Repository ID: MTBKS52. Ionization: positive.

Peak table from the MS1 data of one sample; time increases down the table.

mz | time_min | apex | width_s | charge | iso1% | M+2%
114.079 | 2.28 | 6.7e0 | 3 | - | - | -
102.089 | 2.29 | 1.8e1 | 7 | - | - | -
102.014 | 2.29 | 7.9e0 | 7 | - | - | -
128.955 | 2.31 | 3.2e1 | 36 | - | - | -
141.053 | 2.31 | 7.9e0 | 4 | - | - | -
159.966 | 2.32 | 6.5e0 | 4 | - | - | -
111.021 | 2.33 | 1.3e1 | 3 | - | - | -
115.964 | 2.34 | 6.1e0 | 5 | - | - | -
117.942 | 2.35 | 8.7e0 | 3 | - | - | -
120.084 | 2.36 | 5.1e0 | 4 | - | - | -
114.968 | 2.37 | 1.9e1 | 6 | - | - | -
100.510 | 2.38 | 9.1e0 | 6 | - | - | -
130.006 | 2.40 | 9.1e0 | 5 | - | - | -
130.971 | 2.41 | 2.5e1 | 10 | - | - | -
186.963 | 2.41 | 1.9e1 | 5 | - | - | -
114.072 | 2.41 | 5.9e0 | 4 | - | - | -
111.021 | 2.43 | 1.6e1 | 9 | - | - | -
258.886 | 2.44 | 6.1e0 | 3 | - | - | -
215.139 | 2.48 | 1.1e1 | 4 | - | - | -
107.076 | 2.49 | 5.8e0 | 4 | - | - | -
130.968 | 2.52 | 2.5e1 | 12 | - | - | -
114.980 | 2.52 | 9.7e0 | 4 | - | - | -
142.963 | 2.54 | 7.1e0 | 4 | - | - | -
103.059 | 2.55 | 2.9e1 | 3 | - | - | -
322.217 | 2.55 | 2.0e1 | 3 | - | - | -
185.980 | 2.56 | 1.1e1 | 6 | - | - | -
128.953 | 2.57 | 2.2e1 | 5 | - | - | -
182.982 | 2.60 | 1.0e1 | 5 | - | - | -
149.957 | 2.60 | 7.1e0 | 5 | - | - | -
112.014 | 2.60 | 5.1e0 | 5 | - | - | -
159.961 | 2.63 | 6.1e0 | 5 | - | - | -
145.935 | 2.64 | 1.2e1 | 3 | - | - | -
155.037 | 2.65 | 2.1e1 | 2 | - | - | -
422.172 | 2.65 | 1.1e1 | 3 | - | - | -
114.970 | 2.65 | 7.5e0 | 7 | - | - | -
157.135 | 2.66 | 1.0e1 | 3 | - | - | -
111.025 | 2.66 | 1.1e1 | 5 | - | - | -
100.510 | 2.66 | 8.1e0 | 5 | - | - | -
217.105 | 2.67 | 6.1e0 | 4 | - | - | -
158.005 | 2.69 | 1.6e1 | 3 | - | - | -
158.078 | 2.69 | 6.1e0 | 5 | - | - | -
275.884 | 2.69 | 5.1e0 | 7 | - | - | -
128.954 | 2.72 | 3.2e1 | 14 | - | - | -
114.975 | 2.73 | 1.1e1 | 7 | - | - | -
281.147 | 2.74 | 1.7e1 | 5 | - | - | -
130.970 | 2.75 | 3.3e1 | 9 | - | - | -
142.966 | 2.77 | 1.3e1 | 5 | - | - | -
404.154 | 2.77 | 4.4e1 | 3 | - | - | -
143.118 | 2.77 | 6.1e0 | 3 | - | - | -
100.507 | 2.80 | 8.1e0 | 4 | - | - | -
158.006 | 2.82 | 1.4e1 | 6 | - | - | -
112.965 | 2.82 | 1.0e1 | 5 | - | - | -
231.976 | 2.84 | 9.1e0 | 4 | - | - | -
102.017 | 2.84 | 6.1e0 | 5 | - | - | -
159.037 | 2.85 | 2.1e1 | 4 | - | - | -
111.020 | 2.85 | 1.8e1 | 10 | - | - | -
132.106 | 2.85 | 1.3e1 | 4 | - | - | -
186.959 | 2.87 | 1.9e1 | 7 | - | - | -
189.131 | 2.87 | 1.3e1 | 3 | - | - | -
103.038 | 2.87 | 7.4e0 | 4 | - | - | -
100.511 | 2.88 | 7.1e0 | 3 | - | - | -
130.971 | 2.88 | 2.7e1 | 11 | - | - | -
231.179 | 2.89 | 2.5e1 | 3 | - | - | -
143.964 | 2.90 | 1.0e1 | 4 | - | - | -
112.967 | 2.90 | 6.1e0 | 6 | - | - | -
114.978 | 2.93 | 1.0e1 | 5 | - | - | -
140.965 | 2.93 | 7.1e0 | 4 | - | - | -
158.010 | 2.94 | 2.1e1 | 4 | - | - | -
185.989 | 2.94 | 1.5e1 | 7 | - | - | -
112.020 | 2.94 | 1.2e1 | 16 | - | - | -
100.508 | 2.94 | 9.1e0 | 4 | - | - | -
130.968 | 2.98 | 3.8e1 | 4 | - | - | -
239.151 | 2.98 | 7.1e0 | 3 | - | - | -
112.955 | 2.99 | 5.1e0 | 5 | - | - | -
142.966 | 3.01 | 1.0e1 | 6 | - | - | -
139.968 | 3.02 | 1.0e1 | 5 | - | - | -
102.093 | 3.03 | 2.1e1 | 7 | - | - | -
158.004 | 3.04 | 2.1e1 | 8 | - | - | -
110.024 | 3.06 | 7.1e0 | 6 | - | - | -
111.021 | 3.07 | 2.1e1 | 15 | - | - | -
185.997 | 3.07 | 1.0e1 | 4 | - | - | -
231.175 | 3.08 | 3.1e1 | 4 | - | - | -
114.971 | 3.08 | 1.2e1 | 5 | - | - | -
116.070 | 3.08 | 7.1e0 | 4 | - | - | -
145.933 | 3.10 | 1.2e1 | 6 | - | - | -
107.071 | 3.11 | 5.1e0 | 4 | - | - | -
102.019 | 3.14 | 7.1e0 | 6 | - | - | -
130.970 | 3.15 | 2.9e1 | 4 | - | - | -
288.209 | 3.15 | 8.1e0 | 4 | - | - | -
159.969 | 3.15 | 6.1e0 | 3 | - | - | -
143.966 | 3.16 | 7.1e0 | 4 | - | - | -
100.511 | 3.17 | 9.1e0 | 4 | - | - | -
130.012 | 3.17 | 8.1e0 | 5 | - | - | -
130.066 | 3.19 | 1.7e1 | 4 | - | - | -
146.062 | 3.20 | 1.8e1 | 3 | - | - | -
143.966 | 3.20 | 7.1e0 | 4 | - | - | -
156.971 | 3.21 | 7.1e0 | 4 | - | - | -
114.970 | 3.21 | 1.4e1 | 4 | - | - | -
107.073 | 3.22 | 6.5e0 | 5 | - | - | -
307.176 | 3.23 | 3.9e1 | 2 | - | - | -
112.020 | 3.26 | 1.4e1 | 2 | - | - | -
128.954 | 3.26 | 2.9e1 | 10 | - | - | -
186.963 | 3.28 | 2.2e1 | 12 | - | - | -
100.508 | 3.29 | 7.1e0 | 4 | - | - | -
158.009 | 3.30 | 2.1e1 | 6 | - | - | -
185.989 | 3.32 | 1.4e1 | 4 | - | - | -
110.019 | 3.32 | 9.0e0 | 7 | - | - | -
155.004 | 3.34 | 2.7e1 | 6 | - | - | -
112.016 | 3.34 | 1.0e1 | 8 | - | - | -
142.966 | 3.35 | 1.3e1 | 3 | - | - | -
111.020 | 3.36 | 2.3e1 | 17 | - | - | -
114.975 | 3.37 | 8.1e0 | 4 | - | - | -
159.973 | 3.37 | 1.0e1 | 4 | - | - | -
100.507 | 3.37 | 7.1e0 | 7 | - | - | -
149.954 | 3.37 | 5.1e0 | 4 | - | - | -
599.155 | 3.39 | 1.6e1 | 4 | - | - | -
185.989 | 3.39 | 1.1e1 | 5 | - | - | -
130.971 | 3.40 | 2.9e1 | 8 | - | - | -
552.266 | 3.40 | 2.0e1 | 2 | - | - | -
102.093 | 3.41 | 2.2e1 | 27 | - | - | -
193.090 | 3.42 | 7.1e0 | 3 | - | - | -
117.965 | 3.44 | 7.1e0 | 7 | - | - | -
139.962 | 3.44 | 6.1e0 | 6 | - | - | -
102.016 | 3.47 | 8.1e0 | 4 | - | - | -
130.969 | 3.48 | 2.9e1 | 10 | - | - | -
112.962 | 3.48 | 5.1e0 | 4 | - | - | -
155.002 | 3.48 | 2.6e1 | 6 | - | - | -
583.166 | 3.49 | 1.5e1 | 3 | - | - | -
259.118 | 3.51 | 1.9e1 | 4 | - | - | -
110.017 | 3.51 | 9.1e0 | 10 | - | - | -
169.985 | 3.53 | 6.1e0 | 10 | - | - | -
263.152 | 3.53 | 5.3e0 | 5 | - | - | -
111.524 | 3.53 | 5.1e0 | 6 | - | - | -
100.509 | 3.53 | 1.2e1 | 7 | - | - | -
126.960 | 3.53 | 6.1e0 | 4 | - | - | -
127.078 | 3.55 | 1.5e1 | 2 | - | - | -
159.970 | 3.58 | 9.1e0 | 4 | - | - | -
158.007 | 3.59 | 1.7e1 | 9 | - | - | -
130.010 | 3.59 | 8.1e0 | 5 | - | - | -
707.021 | 3.59 | 6.1e0 | 3 | - | - | -
608.114 | 3.60 | 3.9e1 | 3 | - | - | -
694.103 | 3.62 | 2.3e1 | 3 | - | - | -
112.957 | 3.63 | 9.1e0 | 2 | - | - | -
437.184 | 3.64 | 1.6e1 | 5 | - | - | -
295.167 | 3.64 | 2.0e1 | 3 | - | - | -
449.115 | 3.66 | 2.6e1 | 4 | - | - | -
110.022 | 3.66 | 1.1e1 | 10 | - | - | -
155.007 | 3.67 | 2.1e1 | 3 | - | - | -
450.130 | 3.67 | 1.0e1 | 3 | - | - | -
112.019 | 3.68 | 1.1e1 | 6 | - | - | -
111.518 | 3.68 | 6.1e0 | 4 | - | - | -
186.957 | 3.69 | 1.7e1 | 4 | - | - | -
317.214 | 3.69 | 9.1e0 | 3 | - | - | -
156.966 | 3.70 | 1.0e1 | 5 | - | - | -
112.960 | 3.70 | 6.1e0 | 5 | - | - | -
140.955 | 3.70 | 5.1e0 | 7 | - | - | -
128.953 | 3.71 | 3.3e1 | 12 | - | - | -
437.206 | 3.71 | 2.6e1 | 3 | - | - | -
102.015 | 3.72 | 8.1e0 | 4 | - | - | -
111.981 | 3.73 | 1.3e1 | 9 | - | - | -
667.865 | 3.74 | 9.1e0 | 2 | - | - | -
111.021 | 3.75 | 2.5e1 | 28 | - | - | -
100.508 | 3.75 | 1.1e1 | 8 | - | - | -
145.930 | 3.75 | 9.2e0 | 8 | - | - | -
130.969 | 3.76 | 3.3e1 | 6 | - | - | -
408.182 | 3.76 | 3.2e1 | 2 | - | - | -
155.004 | 3.76 | 2.4e1 | 7 | - | - | -
743.215 | 3.78 | 1.6e1 | 2 | - | - | -
338.552 | 3.80 | 2.8e1 | 3 | - | - | -
585.457 | 3.80 | 1.4e1 | 7 | - | - | -
1216.213 | 3.80 | 1.4e1 | 5 | - | - | -
102.022 | 3.80 | 1.1e1 | 3 | - | - | -
603.142 | 3.81 | 3.9e1 | 6 | - | - | -
681.077 | 3.81 | 3.4e1 | 4 | - | - | -
675.072 | 3.81 | 1.1e1 | 4 | - | - | -
128.957 | 3.82 | 2.9e1 | 8 | - | - | -
110.017 | 3.82 | 9.2e0 | 7 | - | - | -
388.260 | 3.83 | 2.8e1 | 2 | - | - | -
728.204 | 3.83 | 1.6e1 | 2 | - | - | -
112.021 | 3.83 | 1.0e1 | 4 | - | - | -
1162.312 | 3.85 | 2.7e1 | 4 | - | - | -
338.562 | 3.86 | 2.4e1 | 5 | - | - | -
339.555 | 3.86 | 1.6e1 | 3 | - | - | -
634.059 | 3.86 | 4.0e1 | 6 | - | - | -
186.961 | 3.87 | 2.0e1 | 3 | - | - | -
593.127 | 3.87 | 1.4e1 | 2 | - | - | -
117.956 | 3.87 | 6.1e0 | 4 | - | - | -
618.081 | 3.88 | 3.0e1 | 3 | - | - | -
1129.305 | 3.88 | 2.4e1 | 2 | - | - | -
265.030 | 3.88 | 6.9e0 | 3 | - | - | -
708.055 | 3.88 | 6.1e0 | 4 | - | - | -
330.556 | 3.89 | 2.0e1 | 3 | - | - | -
110.022 | 3.91 | 9.4e0 | 5 | - | - | -
102.091 | 3.92 | 1.9e1 | 4 | - | - | -
450.120 | 3.92 | 3.1e1 | 3 | - | - | -
442.150 | 3.92 | 1.1e1 | 4 | - | - | -
612.977 | 3.93 | 2.1e1 | 3 | - | - | -
663.074 | 3.93 | 1.6e1 | 4 | - | - | -
130.970 | 3.96 | 3.0e1 | 17 | - | - | -
727.205 | 3.96 | 2.7e1 | 2 | - | - | -
177.055 | 3.97 | 9.8e0 | 2 | - | - | -
145.934 | 3.97 | 6.1e0 | 7 | - | - | -
757.227 | 3.97 | 3.3e1 | 4 | - | - | -
112.019 | 3.97 | 1.0e1 | 5 | - | - | -
155.003 | 3.98 | 2.6e1 | 6 | - | - | -
102.015 | 3.98 | 9.1e0 | 5 | - | - | -
130.016 | 3.99 | 7.1e0 | 6 | - | - | -
632.310 | 4.00 | 1.0e1 | 3 | - | - | -
431.252 | 4.00 | 5.1e0 | 5 | - | - | -
353.063 | 4.01 | 2.7e1 | 4 | - | - | -
435.981 | 4.01 | 2.4e1 | 4 | - | - | -
102.094 | 4.02 | 2.1e1 | 7 | - | - | -
112.958 | 4.03 | 9.1e0 | 5 | - | - | -
618.064 | 4.05 | 3.7e1 | 3 | - | - | -
452.232 | 4.06 | 1.1e1 | 3 | - | - | -
156.980 | 4.06 | 6.1e0 | 4 | - | - | -
139.970 | 4.07 | 7.4e0 | 6 | - | - | -
436.012 | 4.08 | 2.6e1 | 5 | - | - | -
612.177 | 4.09 | 2.1e1 | 4 | - | - | -
158.006 | 4.10 | 2.0e1 | 7 | - | - | -
431.103 | 4.11 | 3.2e1 | 3 | - | - | -
151.040 | 4.12 | 3.9e1 | 4 | - | - | -
100.508 | 4.12 | 5.1e0 | 6 | - | - | -
111.019 | 4.13 | 2.6e1 | 12 | - | - | -
110.017 | 4.13 | 1.1e1 | 2 | - | - | -
143.962 | 4.13 | 9.1e0 | 5 | - | - | -
548.139 | 4.14 | 3.8e1 | 3 | - | - | -
592.625 | 4.15 | 3.3e1 | 2 | - | - | -
1185.238 | 4.15 | 2.1e1 | 2 | - | - | -
588.141 | 4.15 | 1.8e1 | 3 | - | - | -
1129.317 | 4.16 | 4.7e1 | 2 | - | - | -
618.570 | 4.16 | 2.2e1 | 3 | - | - | -
900.647 | 4.16 | 1.6e1 | 3 | - | - | -
709.072 | 4.16 | 6.1e0 | 3 | - | - | -
112.975 | 4.16 | 5.1e0 | 4 | - | - | -
604.106 | 4.16 | 5.1e0 | 3 | - | - | -
667.089 | 4.17 | 1.4e1 | 3 | - | - | -
111.980 | 4.17 | 1.1e1 | 4 | - | - | -
110.021 | 4.18 | 1.2e1 | 8 | - | - | -
155.005 | 4.19 | 2.7e1 | 12 | - | - | -
102.092 | 4.19 | 2.1e1 | 8 | - | - | -
611.170 | 4.21 | 2.9e1 | 5 | - | - | -
143.968 | 4.22 | 7.1e0 | 4 | - | - | -
100.514 | 4.22 | 6.1e0 | 6 | - | - | -
159.969 | 4.23 | 1.4e1 | 4 | - | - | -
115.965 | 4.23 | 1.3e1 | 6 | - | - | -
100.011 | 4.26 | 6.1e0 | 5 | - | - | -
112.018 | 4.27 | 1.2e1 | 7 | - | - | -
110.016 | 4.30 | 8.1e0 | 4 | - | - | -
201.013 | 4.30 | 1.6e1 | 5 | - | - | -
158.006 | 4.31 | 2.6e1 | 11 | - | - | -
279.174 | 4.31 | 2.2e1 | 3 | - | - | -
185.986 | 4.31 | 1.4e1 | 7 | - | - | -
339.093 | 4.32 | 1.7e1 | 4 | - | - | -
102.015 | 4.33 | 7.5e0 | 7 | - | - | -
128.956 | 4.34 | 3.1e1 | 7 | - | - | -
611.163 | 4.34 | 2.4e1 | 10 | - | - | -
155.003 | 4.35 | 2.6e1 | 7 | - | - | -
100.510 | 4.35 | 1.3e1 | 10 | - | - | -
145.943 | 4.35 | 1.1e1 | 4 | - | - | -
182.992 | 4.36 | 1.1e1 | 4 | - | - | -
130.008 | 4.36 | 7.1e0 | 5 | - | - | -
111.019 | 4.36 | 2.5e1 | 4 | - | - | -
241.880 | 4.36 | 5.1e0 | 4 | - | - | -
536.227 | 4.38 | 1.5e1 | 3 | - | - | -
202.092 | 4.39 | 2.0e1 | 5 | - | - | -
147.044 | 4.39 | 1.9e1 | 3 | - | - | -
812.127 | 4.40 | 1.7e1 | 4 | - | - | -
520.336 | 4.41 | 2.5e1 | 4 | - | - | -
785.202 | 4.41 | 2.7e1 | 4 | - | - | -
421.069 | 4.41 | 2.1e1 | 3 | - | - | -
652.136 | 4.41 | 1.9e1 | 4 | - | - | -
177.056 | 4.41 | 1.6e1 | 4 | - | - | -
115.967 | 4.41 | 1.2e1 | 7 | - | - | -
1304.293 | 4.42 | 2.3e1 | 3 | - | - | -
820.201 | 4.42 | 1.8e1 | 3 | - | - | -
840.122 | 4.43 | 2.1e1 | 4 | - | - | -
579.171 | 4.44 | 3.0e1 | 4 | - | - | -
102.094 | 4.46 | 2.8e1 | 22 | - | - | -
145.930 | 4.46 | 1.2e1 | 5 | - | - | -
156.974 | 4.46 | 7.1e0 | 6 | - | - | -
130.972 | 4.46 | 2.7e1 | 6 | - | - | -
142.967 | 4.47 | 1.0e1 | 3 | - | - | -
126.961 | 4.47 | 5.2e0 | 4 | - | - | -
736.737 | 4.48 | 1.8e1 | 5 | - | - | -
130.013 | 4.48 | 8.1e0 | 8 | - | - | -
155.001 | 4.49 | 2.7e1 | 7 | - | - | -
182.986 | 4.51 | 1.4e1 | 7 | - | - | -
653.147 | 4.52 | 4.6e1 | 4 | 1 | 22 | -
611.171 | 4.52 | 1.7e1 | 6 | - | - | -
112.018 | 4.52 | 1.5e1 | 11 | - | - | -
715.157 | 4.52 | 3.5e1 | 4 | - | - | -
682.136 | 4.52 | 2.6e1 | 4 | - | - | -
158.003 | 4.52 | 1.8e1 | 7 | - | - | -
139.960 | 4.53 | 8.1e0 | 7 | - | - | -
114.972 | 4.54 | 1.1e1 | 11 | - | - | -
579.163 | 4.55 | 1.7e1 | 4 | - | - | -
130.967 | 4.56 | 3.3e1 | 5 | - | - | -
155.005 | 4.56 | 2.9e1 | 7 | - | - | -
593.172 | 4.56 | 1.8e1 | 5 | - | - | -
156.977 | 4.57 | 6.1e0 | 4 | - | - | -
757.195 | 4.57 | 3.8e1 | 5 | - | - | -
201.010 | 4.57 | 2.4e1 | 9 | - | - | -
111.523 | 4.57 | 5.1e0 | 9 | - | - | -
158.011 | 4.58 | 1.5e1 | 4 | - | - | -
114.075 | 4.59 | 6.1e0 | 4 | - | - | -
128.957 | 4.60 | 3.9e1 | 7 | - | - | -
115.968 | 4.60 | 1.2e1 | 5 | - | - | -
241.893 | 4.61 | 6.1e0 | 6 | - | - | -
171.998 | 4.63 | 6.8e0 | 7 | - | - | -
767.164 | 4.63 | 6.1e0 | 5 | - | - | -
358.147 | 4.64 | 4.4e1 | 5 | - | - | -
531.243 | 4.64 | 5.1e0 | 3 | - | - | -
539.239 | 4.65 | 2.9e1 | 3 | - | - | -
312.138 | 4.65 | 2.6e1 | 2 | - | - | -
137.061 | 4.65 | 2.5e1 | 3 | - | - | -
577.167 | 4.65 | 2.1e1 | 6 | - | - | -
112.021 | 4.65 | 1.4e1 | 7 | - | - | -
110.021 | 4.65 | 1.3e1 | 14 | - | - | -
610.175 | 4.65 | 5.3e0 | 4 | - | - | -
112.959 | 4.66 | 6.8e0 | 6 | - | - | -
100.508 | 4.67 | 1.2e1 | 7 | - | - | -
186.962 | 4.68 | 3.0e1 | 10 | - | - | -
788.206 | 4.68 | 2.6e1 | 2 | - | - | -
112.016 | 4.68 | 1.6e1 | 3 | - | - | -
313.147 | 4.69 | 1.3e1 | 4 | - | - | -
577.156 | 4.70 | 2.8e1 | 6 | - | - | -
110.019 | 4.70 | 1.8e1 | 15 | - | - | -
115.964 | 4.70 | 1.3e1 | 4 | - | - | -
112.964 | 4.70 | 1.0e1 | 5 | - | - | -
186.959 | 4.72 | 2.7e1 | 5 | - | - | -
754.246 | 4.72 | 1.5e1 | 3 | - | - | -
185.990 | 4.72 | 1.4e1 | 7 | - | - | -
450.119 | 4.73 | 3.4e1 | 3 | - | - | -
595.166 | 4.74 | 4.1e1 | 5 | - | - | -
130.970 | 4.74 | 3.6e1 | 13 | - | - | -
158.005 | 4.77 | 2.1e1 | 10 | - | - | -
169.976 | 4.77 | 9.3e0 | 4 | - | - | -
552.225 | 4.77 | 6.1e0 | 4 | - | - | -
241.889 | 4.78 | 8.1e0 | 2 | - | - | -
114.074 | 4.78 | 6.1e0 | 5 | - | - | -
100.508 | 4.79 | 1.0e1 | 7 | - | - | -
128.954 | 4.80 | 3.3e1 | 8 | - | - | -
201.010 | 4.80 | 1.4e1 | 5 | - | - | -
241.886 | 4.81 | 8.1e0 | 3 | - | - | -
182.984 | 4.82 | 2.0e1 | 3 | - | - | -
854.139 | 4.84 | 4.5e1 | 4 | - | - | -
147.050 | 4.84 | 3.5e1 | 4 | - | - | -
185.986 | 4.84 | 1.4e1 | 4 | - | - | -
856.146 | 4.85 | 3.0e1 | 3 | - | - | -
679.110 | 4.85 | 2.7e1 | 4 | - | - | -
139.964 | 4.85 | 9.1e0 | 3 | - | - | -
111.522 | 4.85 | 6.1e0 | 4 | - | - | -
398.066 | 4.86 | 1.3e1 | 3 | - | - | -
799.171 | 4.87 | 1.9e1 | 4 | - | - | -
793.210 | 4.88 | 3.8e1 | 4 | - | - | -
595.177 | 4.88 | 3.0e1 | 5 | - | - | -
414.064 | 4.88 | 1.8e1 | 4 | - | - | -
786.195 | 4.88 | 1.4e1 | 3 | - | - | -
824.646 | 4.88 | 1.4e1 | 4 | - | - | -
830.138 | 4.88 | 8.1e0 | 5 | - | - | -
648.086 | 4.89 | 2.5e1 | 4 | - | - | -
112.019 | 4.89 | 1.5e1 | 9 | - | - | -
102.093 | 4.90 | 2.1e1 | 15 | - | - | -
156.976 | 4.90 | 6.1e0 | 6 | - | - | -
143.965 | 4.91 | 1.1e1 | 5 | - | - | -
159.966 | 4.91 | 9.1e0 | 4 | - | - | -
577.161 | 4.94 | 3.2e1 | 4 | - | - | -
110.023 | 4.95 | 1.3e1 | 5 | - | - | -
111.020 | 4.96 | 3.7e1 | 33 | - | - | -
201.012 | 4.96 | 2.1e1 | 6 | - | - | -
183.199 | 4.96 | 1.2e1 | 3 | - | - | -
577.169 | 4.97 | 3.3e1 | 3 | 1 | 45 | -
186.962 | 4.97 | 3.1e1 | 8 | - | - | -
158.002 | 4.97 | 2.1e1 | 5 | - | - | -
111.982 | 4.98 | 1.7e1 | 8 | - | - | -
128.953 | 5.01 | 3.2e1 | 4 | - | - | -
594.279 | 5.02 | 2.7e1 | 6 | - | - | -
112.014 | 5.02 | 1.7e1 | 10 | - | - | -
117.960 | 5.02 | 7.1e0 | 4 | - | - | -
569.322 | 5.03 | 4.5e1 | 4 | - | - | -
738.103 | 5.03 | 1.7e1 | 3 | - | - | -
142.962 | 5.03 | 1.3e1 | 2 | - | - | -
655.185 | 5.04 | 1.8e1 | 6 | - | - | -
182.983 | 5.04 | 1.5e1 | 4 | - | - | -
159.962 | 5.04 | 8.1e0 | 6 | - | - | -
169.982 | 5.07 | 1.4e1 | 4 | - | - | -
376.242 | 5.07 | 6.1e0 | 2 | - | - | -
112.018 | 5.07 | 2.0e1 | 9 | - | - | -
185.990 | 5.08 | 1.2e1 | 2 | - | - | -
100.016 | 5.09 | 7.1e0 | 3 | - | - | -
111.520 | 5.10 | 8.1e0 | 10 | - | - | -
139.979 | 5.11 | 1.2e1 | 4 | - | - | -
177.055 | 5.11 | 1.1e1 | 3 | - | - | -
351.083 | 5.12 | 1.6e1 | 5 | - | - | -
100.510 | 5.12 | 1.5e1 | 17 | - | - | -
102.093 | 5.13 | 2.6e1 | 13 | - | - | -
787.223 | 5.13 | 2.1e1 | 5 | - | - | -
595.168 | 5.13 | 1.9e1 | 2 | - | - | -
102.022 | 5.13 | 6.1e0 | 4 | - | - | -
